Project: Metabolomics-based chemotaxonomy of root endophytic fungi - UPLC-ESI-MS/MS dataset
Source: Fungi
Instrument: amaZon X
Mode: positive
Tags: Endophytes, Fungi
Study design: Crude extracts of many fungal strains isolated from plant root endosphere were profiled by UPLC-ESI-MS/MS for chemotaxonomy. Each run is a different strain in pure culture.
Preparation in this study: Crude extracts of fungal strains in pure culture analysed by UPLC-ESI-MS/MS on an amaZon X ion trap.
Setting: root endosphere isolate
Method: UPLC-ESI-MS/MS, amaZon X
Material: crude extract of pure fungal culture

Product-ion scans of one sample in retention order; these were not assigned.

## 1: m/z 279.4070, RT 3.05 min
[112.141] 232
[121.053] 542
[123.156] 326
[140.991] 354
[147.050] 446
[149.079] 526
[151.113] 436
[153.991] 310
[155.991] 202
[162.206] 194
[163.099] 607
[178.147] 217
[180.015] 286
[181.959] 391
[189.906] 317
[192.060] 565
[201.203] 360
[206.022] 261
[209.057] 352
[219.011] 866
[220.038] 999
[220.981] 200
[224.147] 233
[227.243] 460
[231.116] 562
[233.898] 225
[235.001] 602
[243.084] 216
[245.151] 695
[246.053] 259
[247.240] 201
[247.837] 390
[261.087] 536
[261.968] 750
[263.100] 506
[265.057] 184

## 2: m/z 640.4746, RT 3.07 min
[196.109] 999
[197.103] 192
[214.121] 124
[310.152] 220
[402.991] 72
[414.117] 84
[427.148] 321
[446.205] 107
[508.056] 101
[509.032] 101
[518.428] 98
[527.303] 371
[531.190] 183
[535.709] 75
[539.033] 91
[547.897] 77
[553.945] 85
[562.553] 93
[575.968] 105
[576.962] 93
[578.081] 78
[593.674] 213
[595.636] 82
[595.858] 103
[605.460] 87
[607.788] 170
[612.067] 133
[612.272] 99
[616.338] 99
[617.422] 103
[620.816] 102
[622.810] 107
[623.138] 99
[623.439] 75
[623.661] 74
[630.897] 77

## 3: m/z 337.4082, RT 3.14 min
[115.056] 33
[143.069] 254
[144.044] 25
[189.019] 611
[190.051] 65
[193.093] 31
[203.137] 33
[205.095] 999
[206.082] 145
[221.073] 161
[222.080] 26
[231.048] 266
[232.039] 82
[249.057] 318
[250.097] 48
[267.052] 888
[268.077] 87
[318.888] 27
[320.053] 22

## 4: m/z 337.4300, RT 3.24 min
[115.101] 61
[143.070] 309
[144.075] 22
[189.035] 793
[190.047] 87
[193.052] 30
[203.098] 54
[205.109] 999
[206.066] 155
[221.067] 149
[222.097] 34
[231.048] 251
[232.074] 43
[249.067] 343
[250.079] 87
[267.045] 966
[268.084] 101
[319.102] 50
[320.119] 31
[322.114] 26

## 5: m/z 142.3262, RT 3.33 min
[113.981] 261
[123.053] 686
[124.116] 999
[125.106] 317

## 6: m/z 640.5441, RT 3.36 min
[196.071] 999
[214.043] 466
[268.990] 91
[280.109] 111
[304.991] 103
[310.181] 84
[414.062] 98
[427.221] 436
[428.210] 155
[432.212] 108
[444.309] 97
[459.743] 125
[479.025] 111
[489.367] 127
[527.272] 417
[528.188] 166
[549.116] 81
[565.209] 96
[570.397] 199
[578.339] 100
[578.687] 89
[585.619] 88
[593.954] 162
[595.895] 90
[599.748] 167
[601.687] 82
[604.880] 160
[610.242] 135
[612.309] 451
[614.325] 93
[616.274] 115
[620.860] 107
[621.098] 158
[622.119] 101
[623.794] 139
[624.367] 119

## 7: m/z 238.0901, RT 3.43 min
[103.143] 35
[118.019] 103
[135.099] 49
[149.179] 21
[165.178] 22
[175.084] 49
[178.085] 21
[179.022] 30
[180.069] 53
[190.968] 61
[192.198] 86
[194.995] 30
[195.874] 30
[201.124] 40
[202.210] 23
[206.052] 999
[207.054] 61
[213.808] 48
[218.092] 94
[218.941] 123
[219.139] 42
[221.179] 74

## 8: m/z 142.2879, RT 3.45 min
[114.948] 48
[124.037] 999
[125.085] 228

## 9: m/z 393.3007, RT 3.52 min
[155.084] 23
[159.148] 23
[204.132] 38
[216.097] 337
[227.119] 28
[240.024] 24
[246.003] 26
[260.036] 38
[266.097] 22
[268.119] 58
[269.211] 33
[274.054] 30
[277.925] 26
[279.992] 64
[300.061] 999
[301.050] 216
[302.044] 31
[302.929] 25
[315.143] 42
[331.100] 30
[333.062] 128
[334.180] 21
[343.057] 77
[347.897] 21
[361.072] 333
[362.099] 74
[364.302] 24
[371.141] 23
[371.979] 46
[372.298] 32
[374.114] 29
[375.074] 573
[376.004] 109
[376.306] 47
[377.315] 24

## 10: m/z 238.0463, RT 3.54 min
[101.078] 28
[118.050] 113
[133.047] 27
[171.085] 23
[175.067] 23
[176.887] 40
[177.902] 68
[189.126] 20
[191.049] 69
[191.999] 74
[192.983] 95
[201.179] 61
[202.085] 27
[203.116] 50
[204.961] 54
[206.053] 999
[207.047] 104
[207.991] 55
[213.815] 84
[218.101] 65
[219.108] 261
[221.067] 77
[234.834] 29

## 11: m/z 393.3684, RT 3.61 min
[152.085] 139
[159.146] 101
[185.153] 91
[197.087] 121
[216.018] 621
[227.079] 122
[229.928] 92
[263.124] 356
[266.026] 127
[268.154] 467
[268.252] 98
[269.150] 275
[280.000] 549
[300.057] 999
[301.049] 306
[307.209] 166
[331.926] 183
[335.117] 324
[338.151] 120
[342.063] 169
[343.076] 181
[348.772] 112
[349.059] 122
[350.897] 107
[351.950] 109
[357.876] 92
[361.106] 161
[365.835] 91
[373.804] 161
[374.088] 121
[375.102] 671
[375.413] 109
[376.058] 311
[376.282] 103
[377.238] 306
[379.083] 221

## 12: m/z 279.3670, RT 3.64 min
[122.116] 193
[129.052] 105
[133.022] 176
[136.110] 285
[149.184] 188
[167.159] 121
[179.960] 109
[189.866] 110
[191.084] 94
[201.029] 530
[202.018] 168
[203.134] 206
[207.147] 179
[208.077] 222
[208.997] 122
[217.030] 215
[219.043] 699
[220.079] 322
[223.236] 232
[232.907] 229
[233.835] 113
[236.116] 139
[245.228] 133
[246.907] 123
[249.029] 132
[249.961] 136
[250.834] 123
[260.028] 333
[261.066] 999
[262.013] 610
[262.319] 139
[262.980] 440
[263.168] 306
[269.960] 165
[274.740] 134
[277.085] 156

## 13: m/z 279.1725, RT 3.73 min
[109.066] 310
[136.038] 907
[137.134] 244
[138.178] 183
[149.074] 193
[162.116] 205
[168.147] 119
[175.022] 446
[177.007] 180
[179.128] 144
[180.080] 123
[181.110] 118
[191.240] 212
[199.959] 153
[200.991] 244
[203.022] 133
[208.165] 195
[209.929] 114
[211.022] 218
[216.943] 192
[219.129] 999
[220.022] 466
[233.030] 115
[234.063] 724
[234.968] 243
[237.053] 187
[239.226] 204
[244.021] 120
[245.165] 578
[245.987] 310
[248.021] 143
[252.866] 127
[260.948] 398
[261.842] 141
[262.119] 296
[263.146] 400

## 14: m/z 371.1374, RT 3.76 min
[133.089] 245
[145.086] 283
[177.072] 999
[177.835] 137
[216.099] 138
[218.011] 174
[236.073] 522
[237.058] 144
[242.035] 289
[256.992] 225
[271.903] 191
[283.091] 180
[307.041] 970
[307.172] 195
[307.964] 181
[312.331] 182
[325.243] 164
[326.039] 165
[327.194] 612
[333.052] 156
[336.916] 243
[337.156] 205
[347.397] 189
[347.740] 175
[352.037] 519
[352.892] 187
[353.102] 288
[354.113] 449
[354.897] 272
[355.069] 461
[355.958] 214
[358.084] 187
[359.334] 179
[362.147] 520
[363.834] 154
[368.006] 130

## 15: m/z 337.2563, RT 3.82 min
[115.090] 54
[143.107] 280
[144.105] 34
[189.055] 746
[190.046] 92
[203.020] 32
[205.078] 999
[206.059] 156
[221.074] 133
[231.020] 246
[232.056] 28
[249.068] 224
[250.010] 43
[254.747] 21
[266.202] 24
[267.047] 798
[268.079] 125
[319.056] 28

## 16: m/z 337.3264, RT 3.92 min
[115.080] 37
[143.069] 227
[144.113] 37
[189.041] 770
[190.027] 39
[205.096] 999
[206.100] 144
[221.088] 142
[222.098] 57
[231.039] 200
[232.057] 38
[249.057] 303
[249.872] 42
[267.065] 758
[268.029] 118
[318.166] 23
[319.130] 63
[321.180] 46

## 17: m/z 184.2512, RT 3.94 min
[124.095] 68
[128.082] 358
[142.082] 999
[143.081] 39
[166.074] 105

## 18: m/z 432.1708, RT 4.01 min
[142.080] 34
[184.172] 53
[190.896] 25
[198.041] 41
[215.795] 35
[216.117] 298
[216.232] 49
[217.208] 34
[220.879] 30
[226.004] 42
[236.029] 56
[249.036] 27
[290.980] 25
[296.930] 25
[313.110] 40
[317.272] 25
[319.997] 156
[321.030] 83
[331.984] 81
[346.023] 45
[372.214] 25
[373.008] 26
[385.012] 41
[386.024] 50
[386.850] 28
[387.076] 33
[388.973] 43
[398.436] 52
[407.025] 31
[408.335] 29
[412.970] 110
[414.255] 25
[415.184] 999
[416.238] 290
[423.273] 27
[426.834] 35

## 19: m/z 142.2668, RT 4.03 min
[124.124] 571
[124.385] 999

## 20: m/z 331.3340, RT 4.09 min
[112.145] 26
[128.122] 360
[129.102] 22
[204.062] 47
[211.134] 999
[212.107] 114

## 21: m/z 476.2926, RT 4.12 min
[355.128] 27
[357.126] 42
[371.172] 26
[413.258] 24
[457.149] 29
[458.008] 36
[458.270] 21
[459.247] 999
[460.226] 257
[461.243] 34

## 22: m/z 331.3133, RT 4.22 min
[128.128] 336
[129.105] 26
[138.122] 20
[204.018] 30
[211.105] 999
[212.129] 112
[313.232] 46

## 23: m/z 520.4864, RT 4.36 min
[176.911] 61
[221.009] 53
[233.045] 92
[249.124] 54
[251.051] 78
[283.173] 63
[309.157] 55
[382.005] 49
[386.072] 70
[399.097] 60
[431.951] 57
[444.058] 102
[452.064] 55
[456.166] 87
[457.138] 956
[457.801] 50
[458.133] 188
[459.120] 263
[462.749] 149
[464.911] 65
[465.375] 54
[465.965] 49
[466.377] 50
[474.011] 55
[475.818] 74
[484.057] 60
[489.090] 56
[493.135] 86
[498.484] 58
[501.098] 197
[502.027] 83
[502.260] 72
[503.201] 999
[504.241] 322
[505.303] 54
[512.651] 54

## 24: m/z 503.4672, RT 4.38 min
[221.078] 223
[320.147] 174
[336.136] 234
[353.031] 251
[364.116] 164
[370.058] 517
[371.042] 163
[389.680] 191
[401.031] 202
[422.302] 210
[427.305] 152
[435.678] 179
[437.962] 207
[439.046] 400
[441.147] 659
[441.932] 233
[442.159] 270
[443.065] 506
[444.156] 228
[445.088] 185
[453.553] 210
[454.844] 159
[456.101] 223
[457.091] 231
[459.264] 723
[469.023] 162
[470.520] 186
[472.523] 151
[473.104] 226
[483.748] 167
[484.082] 490
[485.052] 798
[486.118] 999
[486.543] 264
[486.840] 290
[487.106] 233

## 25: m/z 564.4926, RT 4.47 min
[177.071] 31
[209.162] 48
[295.148] 28
[321.253] 26
[322.248] 194
[327.164] 27
[341.261] 37
[413.269] 28
[416.042] 38
[435.321] 415
[453.346] 90
[459.240] 36
[475.983] 22
[479.116] 24
[500.099] 31
[502.049] 53
[502.856] 27
[503.183] 72
[503.759] 23
[516.106] 25
[517.040] 25
[518.994] 37
[520.269] 36
[524.918] 31
[529.262] 27
[535.099] 35
[540.942] 28
[541.798] 39
[543.586] 22
[545.438] 31
[545.739] 24
[546.115] 31
[547.243] 817
[548.320] 999
[551.491] 29
[554.491] 28

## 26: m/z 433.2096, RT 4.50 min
[160.962] 61
[178.993] 185
[184.142] 55
[196.062] 74
[212.071] 373
[213.174] 77
[216.989] 84
[230.122] 69
[267.199] 48
[268.101] 45
[295.084] 999
[296.089] 197
[298.145] 78
[313.100] 443
[314.191] 104
[315.039] 56
[331.041] 46
[333.033] 81
[342.139] 59
[357.127] 515
[358.139] 181
[369.102] 66
[369.834] 42
[371.091] 93
[372.106] 52
[375.135] 58
[385.804] 55
[388.147] 49
[391.202] 44
[408.652] 41
[414.107] 139
[415.103] 488
[416.260] 79
[417.124] 65
[423.959] 43
[431.329] 58

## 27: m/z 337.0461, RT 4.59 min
[115.068] 41
[143.055] 290
[144.081] 54
[189.032] 708
[190.030] 76
[193.060] 38
[203.090] 54
[205.085] 999
[206.127] 77
[221.079] 132
[225.138] 24
[231.031] 269
[232.023] 47
[249.064] 370
[250.048] 38
[267.058] 874
[268.010] 99
[286.989] 25
[290.083] 36
[291.143] 37
[304.975] 42
[318.148] 36
[319.115] 102
[325.147] 25
[329.102] 28

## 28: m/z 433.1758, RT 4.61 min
[150.054] 87
[216.979] 163
[233.077] 116
[267.022] 103
[295.079] 226
[299.009] 83
[311.238] 138
[321.140] 205
[324.929] 132
[330.948] 99
[333.000] 89
[335.053] 91
[338.045] 103
[344.887] 109
[354.961] 84
[357.206] 270
[368.984] 181
[369.113] 88
[370.848] 130
[371.035] 93
[372.101] 85
[379.204] 86
[386.041] 152
[391.088] 137
[393.150] 96
[394.762] 146
[401.063] 107
[404.053] 90
[411.287] 105
[413.320] 97
[413.959] 123
[415.124] 999
[416.176] 253
[417.180] 100
[418.084] 89
[431.241] 126

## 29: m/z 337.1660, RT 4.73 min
[115.057] 53
[143.063] 287
[170.084] 23
[189.032] 817
[190.097] 59
[203.020] 42
[205.087] 843
[206.140] 96
[208.978] 21
[221.053] 118
[231.049] 268
[232.043] 52
[249.051] 332
[250.069] 76
[266.053] 22
[267.034] 999
[267.994] 77
[319.048] 70
[320.117] 56

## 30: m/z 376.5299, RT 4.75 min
[152.034] 272
[157.139] 240
[159.210] 369
[183.084] 164
[195.105] 534
[197.022] 201
[204.927] 212
[211.240] 163
[227.015] 209
[243.101] 157
[244.054] 370
[247.053] 187
[251.130] 999
[253.110] 308
[256.012] 834
[257.089] 453
[275.201] 163
[284.272] 193
[314.972] 252
[316.057] 179
[323.030] 273
[328.034] 200
[329.186] 274
[331.072] 199
[341.088] 253
[343.040] 208
[347.064] 284
[353.132] 170
[357.078] 681
[357.960] 167
[358.198] 205
[359.106] 393
[360.077] 503
[366.334] 157
[370.159] 204
[373.834] 176

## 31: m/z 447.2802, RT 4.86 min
[232.040] 999
[233.027] 106
[234.013] 21
[276.082] 60
[277.109] 21
[294.235] 48
[429.220] 287
[430.184] 98

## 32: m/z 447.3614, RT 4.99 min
[147.022] 62
[187.077] 91
[232.045] 999
[233.068] 118
[235.989] 59
[251.768] 49
[275.209] 43
[276.168] 89
[290.846] 52
[294.168] 95
[310.037] 42
[312.012] 41
[335.150] 40
[337.052] 51
[383.180] 40
[384.077] 55
[385.117] 257
[386.090] 44
[388.081] 57
[388.932] 67
[389.968] 51
[404.841] 40
[410.147] 65
[414.421] 41
[416.132] 49
[416.958] 56
[417.823] 68
[428.105] 104
[428.286] 46
[429.114] 413
[429.287] 123
[429.998] 91
[430.226] 161
[431.118] 142
[439.053] 40
[442.998] 65

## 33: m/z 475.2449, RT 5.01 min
[154.147] 54
[237.132] 177
[238.106] 21
[279.182] 24
[295.150] 60
[355.160] 69
[357.112] 999
[358.118] 147
[359.156] 31
[399.112] 86
[400.156] 20
[401.024] 21
[402.112] 98
[403.101] 23
[415.171] 24
[445.090] 76
[446.187] 29
[459.213] 41

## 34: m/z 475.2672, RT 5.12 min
[154.195] 64
[163.129] 53
[196.119] 131
[204.025] 44
[237.109] 186
[251.121] 87
[272.161] 69
[279.099] 151
[280.252] 32
[295.084] 37
[331.020] 32
[337.197] 117
[338.153] 37
[355.181] 550
[356.213] 90
[357.143] 999
[358.122] 216
[371.131] 621
[372.165] 133
[398.088] 44
[399.145] 630
[400.189] 180
[402.118] 128
[403.099] 47
[414.068] 33
[425.148] 35
[429.121] 64
[439.262] 42
[443.230] 56
[445.142] 112
[446.127] 53
[456.012] 43
[457.110] 126
[458.102] 65
[459.201] 152
[460.262] 36

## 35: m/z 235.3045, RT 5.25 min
[107.140] 40
[109.124] 107
[111.149] 36
[113.138] 44
[119.140] 87
[121.140] 260
[123.139] 83
[125.130] 72
[133.125] 252
[135.139] 82
[137.160] 139
[139.148] 376
[145.157] 69
[147.141] 37
[149.126] 115
[151.075] 188
[159.134] 96
[161.105] 249
[162.159] 38
[163.113] 999
[164.131] 94
[165.039] 80
[171.168] 61
[173.160] 52
[175.110] 659
[176.147] 51
[177.139] 40
[179.115] 115
[184.131] 39
[189.144] 133
[190.180] 38
[193.147] 685
[194.110] 75
[199.122] 208
[217.102] 233
[218.138] 43

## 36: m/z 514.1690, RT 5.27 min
[245.103] 50
[262.112] 53
[272.104] 62
[275.016] 22
[288.039] 27
[290.066] 542
[291.038] 99
[306.073] 38
[308.093] 491
[309.068] 102
[325.989] 49
[326.407] 72
[326.874] 80
[327.175] 78
[327.837] 31
[328.368] 38
[373.135] 27
[451.124] 20
[452.133] 89
[494.189] 57
[495.124] 27
[495.329] 37
[496.134] 999
[496.779] 44
[497.124] 292

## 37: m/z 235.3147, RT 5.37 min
[105.143] 93
[119.154] 115
[121.146] 361
[125.137] 62
[127.101] 25
[133.109] 366
[134.137] 48
[135.146] 126
[137.130] 206
[139.167] 468
[140.156] 32
[145.141] 120
[147.153] 64
[149.148] 63
[151.082] 291
[152.128] 40
[159.051] 104
[161.110] 285
[163.141] 999
[164.138] 127
[165.063] 81
[171.086] 33
[173.135] 103
[175.139] 806
[176.116] 67
[177.090] 35
[179.116] 105
[181.166] 31
[184.107] 68
[189.168] 118
[191.107] 52
[192.769] 46
[193.138] 724
[194.174] 61
[199.107] 229
[217.097] 274

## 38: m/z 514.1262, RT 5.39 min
[258.303] 40
[260.118] 64
[262.058] 43
[262.965] 35
[265.048] 31
[272.082] 54
[290.029] 843
[290.782] 84
[291.082] 164
[292.116] 36
[295.047] 86
[299.014] 42
[308.046] 587
[308.707] 111
[309.019] 111
[313.109] 43
[326.102] 126
[326.892] 72
[327.320] 104
[328.052] 57
[328.361] 58
[328.789] 87
[334.656] 32
[341.990] 33
[373.997] 39
[395.049] 47
[430.022] 54
[452.111] 139
[453.022] 78
[471.514] 67
[475.073] 46
[495.157] 109
[495.761] 109
[496.142] 999
[497.159] 357
[498.244] 34

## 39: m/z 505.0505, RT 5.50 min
[200.048] 96
[219.066] 195
[225.091] 103
[235.140] 571
[253.999] 265
[309.050] 94
[319.116] 99
[324.838] 93
[325.076] 130
[343.115] 221
[370.097] 113
[393.032] 101
[429.174] 125
[440.101] 113
[441.167] 999
[442.143] 195
[443.081] 797
[444.265] 179
[458.099] 114
[459.280] 137
[464.212] 112
[467.273] 115
[468.158] 145
[469.102] 181
[470.081] 94
[471.016] 160
[473.122] 197
[474.195] 168
[476.133] 102
[484.237] 147
[486.061] 505
[486.272] 280
[487.166] 578
[488.156] 453
[488.829] 100
[489.148] 111

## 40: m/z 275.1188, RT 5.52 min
[122.053] 178
[134.053] 544
[143.104] 273
[144.080] 999
[155.084] 249
[159.092] 176
[161.084] 137
[169.022] 149
[170.991] 150
[184.147] 138
[184.948] 172
[189.053] 130
[197.025] 465
[206.866] 283
[212.959] 141
[215.146] 165
[217.865] 161
[229.086] 181
[247.084] 199
[252.853] 256
[255.135] 992
[255.865] 127
[256.121] 914
[256.282] 305
[257.093] 319
[258.116] 142
[260.865] 234
[264.962] 177
[266.116] 162
